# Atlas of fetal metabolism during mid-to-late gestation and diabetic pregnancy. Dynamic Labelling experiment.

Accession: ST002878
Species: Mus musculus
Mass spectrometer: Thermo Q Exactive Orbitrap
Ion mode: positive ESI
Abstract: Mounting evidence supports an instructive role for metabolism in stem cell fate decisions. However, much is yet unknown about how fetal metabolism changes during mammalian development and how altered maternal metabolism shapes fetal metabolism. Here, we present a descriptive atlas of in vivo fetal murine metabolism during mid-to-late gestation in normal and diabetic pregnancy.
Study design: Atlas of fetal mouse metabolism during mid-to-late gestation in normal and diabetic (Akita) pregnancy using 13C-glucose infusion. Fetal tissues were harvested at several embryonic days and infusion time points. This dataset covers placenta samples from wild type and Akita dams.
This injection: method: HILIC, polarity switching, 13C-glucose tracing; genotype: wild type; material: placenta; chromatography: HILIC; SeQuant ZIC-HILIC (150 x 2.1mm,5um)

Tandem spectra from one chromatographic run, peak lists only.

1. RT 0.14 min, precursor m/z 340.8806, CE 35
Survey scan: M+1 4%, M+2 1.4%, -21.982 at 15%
```
128.953 100
234.918 2
```

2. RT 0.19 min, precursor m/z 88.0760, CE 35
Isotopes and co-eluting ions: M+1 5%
```
70.066 21
88.076 100
```

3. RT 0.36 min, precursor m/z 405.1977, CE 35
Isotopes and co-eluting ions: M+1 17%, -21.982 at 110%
```
55.977 22
90.966 23
117.894 25
148.083 25
165.189 26
225.962 25
247.758 30
286.763 26
313.900 26
335.157 60
405.197 100
```

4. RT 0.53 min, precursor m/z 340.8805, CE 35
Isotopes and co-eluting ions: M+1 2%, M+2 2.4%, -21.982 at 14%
```
128.953 100
234.917 2
```

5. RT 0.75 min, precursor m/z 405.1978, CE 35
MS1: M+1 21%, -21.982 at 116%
```
75.988 27
260.723 31
320.798 32
335.157 57
405.199 100
```

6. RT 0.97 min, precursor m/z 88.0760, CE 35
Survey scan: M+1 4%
```
58.442 1
70.066 28
71.619 1
88.076 100
```

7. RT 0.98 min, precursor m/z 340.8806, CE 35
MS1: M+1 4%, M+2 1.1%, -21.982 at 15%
```
128.953 100
234.918 2
```

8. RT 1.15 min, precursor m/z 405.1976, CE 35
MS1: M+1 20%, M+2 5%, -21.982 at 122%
```
68.001 23
83.091 21
131.871 23
246.886 24
335.157 42
358.337 24
405.200 100
```

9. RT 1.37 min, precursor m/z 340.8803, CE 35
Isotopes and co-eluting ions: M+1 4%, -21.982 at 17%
```
51.603 2
128.953 100
129.993 3
171.337 3
187.104 3
219.443 3
```

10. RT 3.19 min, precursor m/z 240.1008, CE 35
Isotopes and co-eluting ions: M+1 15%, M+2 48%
```
170.129 1
194.137 2
196.112 1
240.101 100
```

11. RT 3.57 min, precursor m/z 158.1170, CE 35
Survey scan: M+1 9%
```
158.090 1
158.117 100
158.144 1
```

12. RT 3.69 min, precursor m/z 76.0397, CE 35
```
50.472 68
53.626 92
58.065 70
66.302 73
66.903 84
76.040 100
```

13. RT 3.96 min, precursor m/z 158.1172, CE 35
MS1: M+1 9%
```
158.090 1
158.117 100
```

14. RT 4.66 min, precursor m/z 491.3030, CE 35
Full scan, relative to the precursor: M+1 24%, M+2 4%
```
140.068 100
257.146 45
```

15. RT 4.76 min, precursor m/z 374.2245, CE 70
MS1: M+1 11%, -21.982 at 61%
```
64.016 2
74.097 56
114.089 15
140.068 100
```

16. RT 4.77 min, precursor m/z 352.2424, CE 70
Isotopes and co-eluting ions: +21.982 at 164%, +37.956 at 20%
```
58.066 7
59.074 5
118.086 100
```

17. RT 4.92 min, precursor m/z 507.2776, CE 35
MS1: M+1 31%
```
91.237 3
156.042 100
273.122 2
```

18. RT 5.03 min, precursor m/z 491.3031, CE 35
```
56.904 11
58.972 15
140.068 100
257.146 53
416.926 17
428.943 15
429.528 16
```

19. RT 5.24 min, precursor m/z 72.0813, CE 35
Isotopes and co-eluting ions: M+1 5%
```
56.050 2
57.058 24
72.081 100
```

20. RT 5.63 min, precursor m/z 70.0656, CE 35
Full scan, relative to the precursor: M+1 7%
```
68.050 2
70.066 100
```

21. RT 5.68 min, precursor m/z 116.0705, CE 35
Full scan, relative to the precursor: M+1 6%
```
70.066 100
116.071 30
```

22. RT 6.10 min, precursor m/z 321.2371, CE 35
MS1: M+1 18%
```
60.081 3
101.060 5
160.133 100
162.112 3
```

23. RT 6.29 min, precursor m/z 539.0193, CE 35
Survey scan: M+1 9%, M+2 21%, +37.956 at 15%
```
163.977 100
```

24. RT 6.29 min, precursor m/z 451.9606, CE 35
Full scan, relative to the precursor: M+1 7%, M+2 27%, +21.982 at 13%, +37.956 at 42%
```
201.933 100
```

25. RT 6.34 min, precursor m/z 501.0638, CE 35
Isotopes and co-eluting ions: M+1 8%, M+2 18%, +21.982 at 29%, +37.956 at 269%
```
126.022 100
167.048 2
251.035 3
```

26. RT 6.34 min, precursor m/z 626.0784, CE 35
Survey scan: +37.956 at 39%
```
126.022 100
167.048 3
251.036 19
```

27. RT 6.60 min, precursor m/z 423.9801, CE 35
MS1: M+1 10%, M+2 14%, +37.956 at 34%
```
156.885 100
```

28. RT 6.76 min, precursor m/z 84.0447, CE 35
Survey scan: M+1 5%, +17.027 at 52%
```
56.050 6
84.045 100
```

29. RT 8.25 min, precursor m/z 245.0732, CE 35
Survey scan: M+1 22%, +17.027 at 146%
```
53.028 12
84.070 11
85.029 17
228.759 14
245.074 100
```

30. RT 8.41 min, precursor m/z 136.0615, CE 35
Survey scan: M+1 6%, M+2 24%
```
91.054 1
136.062 100
```

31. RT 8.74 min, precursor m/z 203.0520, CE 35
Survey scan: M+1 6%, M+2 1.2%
```
50.470 5
60.219 5
63.670 5
70.222 6
83.799 7
85.220 6
103.632 7
116.409 6
203.052 100
```

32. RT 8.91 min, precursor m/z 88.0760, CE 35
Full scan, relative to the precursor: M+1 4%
```
50.254 5
54.660 6
59.176 4
63.082 5
65.354 5
70.066 11
72.081 100
85.410 5
```

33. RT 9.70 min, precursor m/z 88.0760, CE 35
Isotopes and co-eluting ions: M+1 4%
```
70.066 27
88.076 100
```

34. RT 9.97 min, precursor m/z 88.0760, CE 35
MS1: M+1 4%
```
50.656 4
70.066 6
72.081 100
72.125 4
73.993 5
```

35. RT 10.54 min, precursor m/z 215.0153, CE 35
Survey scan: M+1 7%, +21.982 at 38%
```
59.891 15
65.081 17
85.041 20
215.017 100
```

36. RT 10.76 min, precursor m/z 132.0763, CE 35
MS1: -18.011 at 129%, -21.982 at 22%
```
86.060 24
90.055 100
132.076 78
```

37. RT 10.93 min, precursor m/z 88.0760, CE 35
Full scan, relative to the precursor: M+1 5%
```
69.964 1
70.066 25
88.076 100
```

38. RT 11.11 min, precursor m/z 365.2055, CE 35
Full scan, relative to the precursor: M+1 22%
```
54.614 4
91.235 7
94.196 6
107.532 6
108.391 7
114.952 6
142.474 5
149.256 7
166.427 7
193.133 100
240.357 7
```

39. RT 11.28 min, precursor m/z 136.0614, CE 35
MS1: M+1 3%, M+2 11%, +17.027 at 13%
```
70.952 2
95.113 3
136.061 100
```

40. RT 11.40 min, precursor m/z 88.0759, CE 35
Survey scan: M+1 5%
```
70.066 23
88.076 100
```

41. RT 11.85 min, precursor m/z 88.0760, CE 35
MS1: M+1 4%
```
70.066 25
84.874 1
88.076 100
```

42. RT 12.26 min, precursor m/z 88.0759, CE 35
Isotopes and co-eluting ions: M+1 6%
```
67.944 1
70.066 24
88.076 100
```

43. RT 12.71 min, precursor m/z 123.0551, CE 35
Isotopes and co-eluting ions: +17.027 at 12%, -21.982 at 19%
```
81.070 14
123.055 100
```

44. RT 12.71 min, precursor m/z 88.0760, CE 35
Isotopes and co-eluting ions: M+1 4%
```
70.066 26
80.951 1
88.076 100
```

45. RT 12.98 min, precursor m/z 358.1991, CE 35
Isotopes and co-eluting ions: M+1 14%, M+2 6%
```
212.095 100
```

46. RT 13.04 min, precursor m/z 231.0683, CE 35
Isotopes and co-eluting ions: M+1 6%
```
54.963 3
62.982 100
73.901 4
191.076 58
231.069 10
```

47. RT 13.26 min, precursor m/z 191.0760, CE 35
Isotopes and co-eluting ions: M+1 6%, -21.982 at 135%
```
59.998 2
63.046 2
84.081 11
130.086 5
191.076 100
```

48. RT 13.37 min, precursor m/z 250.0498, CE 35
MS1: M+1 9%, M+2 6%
```
52.623 51
67.112 60
84.342 65
88.139 74
99.440 68
141.460 65
160.968 69
250.049 100
```

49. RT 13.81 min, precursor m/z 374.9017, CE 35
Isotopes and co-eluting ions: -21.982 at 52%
```
51.199 65
54.411 69
57.044 72
91.235 80
112.091 80
135.598 79
136.392 95
151.559 85
159.254 100
173.475 87
201.952 96
230.345 78
```

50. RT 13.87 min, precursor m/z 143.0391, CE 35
```
55.976 2
97.008 14
102.013 6
120.023 100
143.039 60
```

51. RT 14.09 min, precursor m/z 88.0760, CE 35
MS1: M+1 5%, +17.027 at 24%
```
70.066 25
88.076 100
```

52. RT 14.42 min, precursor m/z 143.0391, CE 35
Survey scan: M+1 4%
```
97.008 15
101.951 3
102.013 5
120.024 100
143.039 61
```

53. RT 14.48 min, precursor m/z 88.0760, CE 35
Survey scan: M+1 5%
```
56.087 1
70.066 26
76.027 1
88.076 100
```

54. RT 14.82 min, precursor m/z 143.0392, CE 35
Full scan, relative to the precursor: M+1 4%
```
97.008 18
102.013 6
113.044 2
116.159 3
120.024 100
140.040 3
143.039 76
```

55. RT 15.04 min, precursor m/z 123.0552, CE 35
```
81.070 33
95.086 17
123.056 100
```

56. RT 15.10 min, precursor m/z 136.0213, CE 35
```
55.286 4
73.745 4
81.187 5
97.464 4
99.303 5
103.619 4
123.338 4
136.021 100
```

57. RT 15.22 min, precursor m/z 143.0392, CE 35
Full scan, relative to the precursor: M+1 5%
```
78.998 2
97.008 15
102.013 6
120.024 100
143.039 64
```

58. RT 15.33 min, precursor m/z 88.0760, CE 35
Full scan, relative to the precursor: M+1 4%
```
55.013 1
70.066 26
88.076 100
```

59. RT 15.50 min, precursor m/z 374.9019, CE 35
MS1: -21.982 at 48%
```
51.803 61
52.271 71
56.683 96
69.582 78
85.727 83
152.215 92
177.501 97
221.326 98
227.810 100
```

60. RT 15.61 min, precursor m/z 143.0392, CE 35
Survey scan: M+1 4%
```
97.008 13
102.013 5
120.024 100
143.039 58
```

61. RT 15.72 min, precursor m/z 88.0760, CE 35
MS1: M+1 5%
```
70.066 28
88.076 100
```

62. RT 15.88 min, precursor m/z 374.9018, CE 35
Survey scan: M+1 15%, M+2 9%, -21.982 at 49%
```
85.007 41
108.005 45
262.270 57
338.883 100
355.771 46
```

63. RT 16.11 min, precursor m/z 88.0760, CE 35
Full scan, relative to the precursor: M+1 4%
```
70.066 25
88.076 100
```

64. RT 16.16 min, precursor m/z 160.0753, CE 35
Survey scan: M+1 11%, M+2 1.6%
```
59.320 24
60.081 60
62.447 23
98.491 25
102.092 33
103.039 100
140.277 28
153.641 29
```

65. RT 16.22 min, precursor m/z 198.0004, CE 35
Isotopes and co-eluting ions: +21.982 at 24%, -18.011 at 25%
```
71.429 9
85.344 8
107.484 8
134.393 9
174.985 100
182.684 9
198.001 94
```

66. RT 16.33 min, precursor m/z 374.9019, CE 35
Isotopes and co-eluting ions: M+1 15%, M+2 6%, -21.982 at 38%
```
61.518 41
61.703 44
69.621 45
91.237 94
108.639 46
229.462 51
338.881 100
353.004 52
```

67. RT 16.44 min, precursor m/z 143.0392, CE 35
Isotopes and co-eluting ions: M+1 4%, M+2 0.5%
```
97.008 13
102.013 4
120.024 100
143.039 72
```

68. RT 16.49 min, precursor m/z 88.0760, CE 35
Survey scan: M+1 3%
```
70.066 27
75.924 1
83.917 1
88.076 100
```

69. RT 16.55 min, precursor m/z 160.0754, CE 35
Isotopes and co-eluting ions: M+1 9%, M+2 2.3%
```
60.081 43
102.092 33
103.039 100
140.922 21
```

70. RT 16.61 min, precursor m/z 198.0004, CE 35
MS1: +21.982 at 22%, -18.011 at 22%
```
72.884 10
152.107 12
174.985 100
198.000 91
```

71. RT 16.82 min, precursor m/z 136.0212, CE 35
```
55.832 3
116.788 4
136.021 100
```

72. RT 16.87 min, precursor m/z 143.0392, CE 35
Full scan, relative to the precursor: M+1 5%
```
97.008 15
102.013 6
120.024 100
143.039 61
```

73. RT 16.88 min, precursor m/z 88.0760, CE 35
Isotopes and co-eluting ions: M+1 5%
```
70.066 26
88.076 100
```

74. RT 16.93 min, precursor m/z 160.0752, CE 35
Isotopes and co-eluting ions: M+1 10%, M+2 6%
```
55.117 17
60.082 50
60.430 16
84.957 20
94.177 20
100.192 20
103.039 100
126.459 19
```
